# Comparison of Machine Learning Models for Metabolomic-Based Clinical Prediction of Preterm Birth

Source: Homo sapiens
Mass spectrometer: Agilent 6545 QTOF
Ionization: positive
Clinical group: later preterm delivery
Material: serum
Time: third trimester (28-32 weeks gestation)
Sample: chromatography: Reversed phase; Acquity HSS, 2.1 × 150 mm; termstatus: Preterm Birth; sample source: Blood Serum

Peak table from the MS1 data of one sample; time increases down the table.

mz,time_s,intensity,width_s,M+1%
177.088,306,2.0e3,3,-
983.582,306,1.3e3,13,59
858.504,306,4.2e2,20,-
929.049,306,3.4e2,12,-
232.985,306,1.2e3,7,-
823.486,306,5.5e2,15,82
934.552,306,5.2e2,18,-
124.557,306,6.9e2,6,-
879.019,306,4.3e2,18,-
244.978,306,4.0e2,5,-
145.571,306,4.0e2,4,-
509.291,307,6.0e2,5,-
199.131,307,5.0e2,4,-
983.080,307,1.0e3,12,-
287.146,307,9.5e2,21,-
125.096,307,4.8e2,8,-
990.086,307,4.4e2,11,114
384.203,308,8.6e2,3,-
125.541,308,4.8e2,3,-
207.063,308,2.3e3,3,20
879.520,308,5.1e2,18,94
961.563,308,3.5e2,6,-
123.080,309,4.0e2,3,-
483.292,309,6.5e2,3,-
594.361,309,5.4e2,4,-
251.089,310,2.0e3,3,-
109.101,310,1.6e3,4,-
300.216,310,9.2e2,3,-
266.003,310,5.0e2,2,-
935.054,311,4.8e2,14,96
269.099,311,1.9e3,3,-
583.329,311,1.3e3,3,25
313.161,311,4.4e2,4,-
406.216,312,9.8e2,3,31
150.091,312,7.6e2,5,-
203.094,312,6.3e2,3,-
131.085,312,5.8e2,4,-
240.121,312,8.9e2,4,-
405.208,312,6.8e2,8,-
774.454,312,4.0e2,3,-
224.126,312,3.9e2,1,-
922.878,312,3.5e2,10,-
225.075,312,3.5e2,2,-
164.104,313,6.9e2,3,-
209.078,313,4.0e2,8,-
848.500,313,3.9e2,12,-
267.156,313,3.9e2,2,-
167.106,313,5.8e2,11,-
135.044,314,6.1e2,3,-
553.318,314,3.7e2,3,-
222.148,314,5.3e2,3,-
594.361,314,4.0e2,2,-
105.954,314,3.7e2,5,-
268.071,314,3.7e2,2,-
217.107,314,5.7e2,5,-
245.117,314,5.0e2,4,-
263.125,314,4.7e2,12,-
885.521,314,4.3e2,12,-
959.566,315,4.2e2,13,96
207.159,315,1.7e3,9,-
315.176,315,3.7e2,8,-
731.757,315,5.6e2,4,88
316.172,316,1.1e3,5,-
134.071,316,1.1e3,3,-
252.095,316,4.8e2,2,-
491.491,316,4.0e2,2,-
318.196,316,4.0e2,6,-
283.114,316,2.0e3,4,-
299.182,316,9.7e2,7,-
725.743,316,6.4e2,3,56
428.230,316,6.2e2,3,-
728.749,316,5.7e2,4,68
289.104,316,5.1e2,5,-
739.740,316,4.3e2,3,-
736.732,316,4.3e2,3,79
996.589,316,4.7e2,13,-
291.111,317,1.7e3,10,-
222.110,317,7.9e2,4,-
241.140,317,4.0e2,13,-
243.120,317,8.3e2,7,-
123.057,317,8.2e2,10,-
186.149,317,6.8e2,7,-
279.120,317,2.0e3,4,-
321.130,317,8.3e2,8,-
297.130,318,1.2e3,4,-
386.241,318,8.7e2,5,-
295.151,318,7.6e2,12,-
208.130,318,2.2e3,5,-
206.115,318,1.6e3,3,-
144.062,318,5.9e2,3,-
139.112,318,3.9e2,4,-
325.169,318,3.8e2,2,-
61.508,318,3.5e2,3,-
277.103,318,3.4e2,8,-
497.308,318,5.3e2,7,-
383.203,319,3.5e2,4,-
80.993,319,3.4e2,5,-
329.156,319,9.5e2,7,-
287.125,320,4.4e2,4,-
327.177,320,6.1e2,11,-
479.281,320,1.9e3,7,19
450.242,320,7.4e2,3,-
218.094,320,7.2e2,4,-
89.008,320,4.8e2,59,-
197.078,320,4.6e2,2,-
209.114,321,1.5e3,19,-
223.094,321,1.3e3,9,-
449.234,321,4.9e2,7,-
240.076,321,4.2e2,2,-
267.156,321,7.7e2,5,-
245.115,322,7.2e2,3,-
91.006,322,4.7e2,19,-
341.156,322,3.9e2,4,-
235.130,322,3.8e2,5,-
61.508,323,4.2e2,10,-
209.048,323,4.7e2,9,-
101.949,323,4.3e2,15,-
163.073,323,6.8e2,3,-
275.089,323,4.4e2,4,-
232.131,323,4.4e2,3,-
157.083,323,4.0e2,32,-
105.953,323,3.7e2,31,-
608.376,323,3.6e2,4,-
215.065,324,1.4e3,9,-
171.101,324,5.0e2,12,-
125.095,324,4.0e2,3,-
285.130,324,1.2e3,6,-
272.185,324,1.1e3,3,-
125.541,324,1.0e3,8,-
218.211,324,8.2e2,3,-
472.255,324,4.8e2,3,-
207.099,325,2.2e3,4,-
197.117,325,1.6e3,4,-
223.130,325,1.2e3,3,-
331.172,325,3.8e2,11,-
638.723,325,1.5e3,4,64
619.750,325,1.3e3,4,64
179.106,325,5.4e2,7,-
630.740,326,6.3e2,4,58
646.709,326,3.6e2,3,-
197.078,326,3.7e2,3,-
237.109,327,1.4e3,6,-
523.307,327,1.2e3,7,33
121.557,327,7.6e2,4,-
101.043,327,5.4e2,3,-
373.182,327,1.1e3,3,-
247.086,327,1.0e3,3,-
107.070,327,7.8e2,3,-
221.078,327,4.8e2,5,-
89.060,327,3.5e2,2,-
494.269,328,5.8e2,3,-
283.114,328,4.2e2,4,-
359.203,328,4.0e2,9,-
425.300,328,1.7e3,3,23
279.120,328,1.7e3,8,-
183.082,328,5.9e2,4,-
359.008,328,4.1e2,3,-
161.099,328,3.9e2,2,-
223.169,329,1.9e3,3,-
191.068,329,1.5e3,5,-
386.240,329,5.2e2,3,-
608.376,329,3.9e2,3,-
227.162,329,3.7e2,1,-
493.260,329,3.4e2,6,-
123.081,329,7.8e2,5,-
343.172,330,2.0e3,4,-
188.084,330,3.9e2,2,-
182.190,330,6.1e2,3,-
214.143,330,6.9e2,3,-
227.059,330,4.9e2,4,-
233.076,331,8.0e2,3,-
134.547,331,8.6e2,4,-
211.094,331,1.1e3,4,-
309.166,332,5.7e2,9,-
215.127,332,4.1e2,7,-
223.094,332,1.1e3,5,-
567.334,333,7.7e2,6,-
497.308,333,4.8e2,5,-
90.507,333,1.4e3,191,-
277.140,333,4.3e2,9,-
375.198,333,3.8e2,9,-
61.508,334,3.4e2,3,-
225.146,334,1.1e3,4,-
297.130,334,5.0e2,5,-
325.161,334,3.7e2,19,-
179.002,334,1.8e3,3,-
115.964,334,5.6e2,89,-
197.012,334,4.8e2,3,-
234.992,334,4.1e2,3,-
223.130,335,1.4e3,11,-
217.990,335,9.1e2,3,-
252.180,335,6.0e2,6,-
160.991,335,5.7e2,3,-
202.017,335,3.6e2,2,-
285.130,335,3.5e2,5,-
211.977,335,3.4e2,2,-
283.151,335,1.6e3,4,-
239.125,335,1.6e3,4,-
137.054,335,8.3e2,5,-
273.109,335,4.3e2,5,-
159.065,335,4.2e2,2,-
270.138,335,3.8e2,4,-
197.115,336,1.3e3,4,-
101.060,336,1.9e3,6,-
331.151,336,3.9e2,2,-
281.098,337,8.5e2,5,-
403.229,337,4.2e2,9,-
309.130,337,3.5e2,8,-
221.078,337,1.4e3,3,-
172.028,337,1.4e3,4,-
149.012,337,6.5e2,4,-
611.360,337,4.9e2,4,-
232.115,337,3.7e2,2,-
112.990,337,3.6e2,3,-
156.068,338,8.8e2,5,-
345.187,338,7.8e2,11,-
245.175,338,7.3e2,3,-
71.085,338,6.3e2,4,-
208.130,338,6.1e2,9,-
351.110,338,5.6e2,3,-
343.067,338,4.0e2,3,-
444.315,338,3.6e2,7,-
290.043,338,3.6e2,3,-
212.098,338,3.4e2,2,-
191.128,338,2.1e3,3,-
292.070,338,1.6e3,4,-
99.080,338,1.4e3,4,-
465.200,338,9.1e2,3,-
218.087,338,8.4e2,2,-
434.159,338,5.3e2,2,-
247.088,338,3.8e2,3,-
250.112,338,3.8e2,8,-
295.151,338,3.7e2,19,-
235.092,338,1.3e3,6,-
117.091,338,9.7e2,3,-
202.113,338,5.9e2,3,-
482.190,338,4.3e2,2,-
189.089,338,4.0e2,4,-
252.128,338,3.9e2,3,-
161.065,339,8.3e2,4,-
136.056,339,7.3e2,5,-
217.082,339,7.0e2,4,-
225.110,339,4.3e2,6,-
311.145,339,4.2e2,10,-
211.131,339,4.2e2,5,-
291.051,339,3.9e2,3,-
177.088,340,1.9e3,4,-
307.151,340,5.1e2,14,-
419.224,340,4.7e2,10,-
291.119,340,3.5e2,13,-
186.221,340,8.6e2,4,-
234.111,340,5.2e2,4,-
142.122,340,4.8e2,8,-
235.130,341,9.3e2,4,-
184.206,341,4.6e2,3,-
267.120,341,1.1e3,13,-
109.100,341,4.8e2,8,-
253.104,341,3.5e2,13,-
128.106,342,8.1e2,4,-
239.162,342,8.4e2,9,-
181.120,342,5.5e2,5,-
121.966,342,3.9e2,4,-
91.504,343,5.8e2,239,-
207.159,343,1.1e3,4,-
333.144,344,1.0e3,3,-
267.156,344,5.9e2,6,-
199.094,344,3.6e2,6,-
192.065,344,5.8e2,3,-
97.007,344,3.9e2,8,-
247.153,344,4.3e2,2,-
88.509,345,3.9e2,7,-
250.141,345,4.7e2,5,-
227.164,346,5.8e2,4,-
463.249,346,4.5e2,7,-
135.117,346,4.7e2,3,-
253.140,346,1.2e3,6,-
151.070,346,1.0e3,4,-
153.128,346,1.0e3,4,-
263.185,346,5.4e2,2,-
250.165,346,4.8e2,5,-
332.211,347,2.0e3,6,-
98.984,347,2.0e3,3,-
315.176,347,7.5e2,4,-
263.125,347,4.4e2,26,-
155.047,347,4.6e2,2,-
310.200,347,4.6e2,5,-
301.161,347,4.4e2,6,-
537.323,348,2.0e3,8,-
309.226,348,5.8e2,6,-
309.129,348,5.1e2,13,-
89.008,348,4.9e2,10,-
333.214,348,3.5e2,4,-
265.104,349,9.6e2,3,-
238.142,349,7.4e2,4,-
200.128,349,8.8e2,3,-
181.122,349,4.7e2,3,-
538.326,349,4.3e2,8,-
206.115,349,3.6e2,4,-
241.140,349,1.9e3,4,-
249.109,349,1.6e3,4,-
274.141,349,1.6e3,4,-
269.098,349,6.9e2,6,-
314.231,349,6.3e2,3,-
156.068,350,1.4e3,8,-
251.088,350,6.6e2,10,-
359.008,350,3.8e2,3,-
205.083,350,1.3e3,6,-
253.103,350,4.7e2,9,-
225.110,350,4.7e2,12,-
301.141,350,4.7e2,3,-
296.108,350,4.0e2,3,-
291.052,350,2.3e3,4,-
235.092,350,1.5e3,7,-
246.130,350,6.1e2,4,-
314.148,350,5.2e2,3,-
339.095,350,4.7e2,2,-
187.003,350,4.1e2,5,-
212.098,351,2.2e3,4,-
297.062,351,1.7e3,4,-
117.091,351,1.3e3,5,-
324.134,351,1.1e3,4,38
112.990,351,7.1e2,8,-
345.157,351,7.1e2,4,-
263.057,351,6.4e2,3,-
327.143,351,5.5e2,4,-
217.088,351,4.4e2,3,-
279.073,351,3.8e2,6,-
307.158,351,2.3e3,3,29
321.121,351,2.0e3,3,-
419.194,351,1.9e3,4,17
281.097,351,1.7e3,4,-
313.148,351,1.7e3,3,35
229.076,351,1.5e3,4,-
223.049,351,1.4e3,3,-
360.056,351,1.3e3,3,-
71.085,351,1.2e3,7,-
107.966,351,1.1e3,3,-
217.589,351,1.1e3,3,-
298.172,351,7.8e2,3,-
456.141,351,6.9e2,3,-
140.068,351,6.0e2,5,-
259.102,351,5.1e2,5,-
334.137,351,4.9e2,3,-
155.038,351,4.7e2,3,-
377.046,351,4.6e2,5,-
341.190,351,4.2e2,3,-
245.047,351,4.2e2,3,-
432.163,351,4.2e2,3,-
365.049,351,4.0e2,2,-
449.221,351,3.7e2,2,-
293.053,351,3.6e2,3,-
137.551,351,3.6e2,6,-
219.089,351,1.1e3,3,44
403.228,351,7.5e2,4,-
331.617,351,5.7e2,4,-
311.146,351,4.7e2,5,-
333.037,351,4.6e2,3,-
533.187,351,4.6e2,3,-
231.106,351,4.4e2,3,-
220.086,351,4.0e2,3,-
332.120,352,6.9e2,4,-
203.111,352,5.4e2,2,-
212.599,352,5.2e2,3,-
359.032,352,3.6e2,2,-
161.065,352,1.1e3,8,-
203.066,352,4.8e2,3,-
90.976,352,4.7e2,4,-
469.192,352,4.5e2,3,-
237.061,352,3.4e2,5,-
375.234,352,1.8e3,9,-
149.012,353,9.5e2,8,-
203.107,353,3.6e2,3,-
345.187,353,3.6e2,8,-
297.130,353,3.4e2,6,-
172.028,353,1.6e3,8,-
329.192,353,2.3e3,6,14
581.349,353,1.2e3,7,23
196.131,353,7.4e2,3,-
223.093,353,4.8e2,21,-
157.083,353,4.2e2,31,-
281.135,354,7.6e2,7,-
241.104,354,7.4e2,5,-
136.056,354,1.5e3,8,-
290.044,354,7.5e2,8,-
219.097,354,5.2e2,5,-
237.109,354,1.0e3,5,-
181.122,354,7.8e2,3,-
465.247,354,4.6e2,3,-
359.008,354,4.0e2,2,-
208.103,355,4.5e2,9,-
240.128,355,3.8e2,4,-
123.080,356,1.2e3,4,-
156.138,356,7.4e2,4,-
355.125,356,6.1e2,3,-
161.096,356,4.8e2,3,-
229.141,356,9.1e2,4,-
273.167,357,1.0e3,4,-
279.156,357,6.9e2,9,-
167.107,357,4.5e2,9,-
245.174,357,3.8e2,2,-
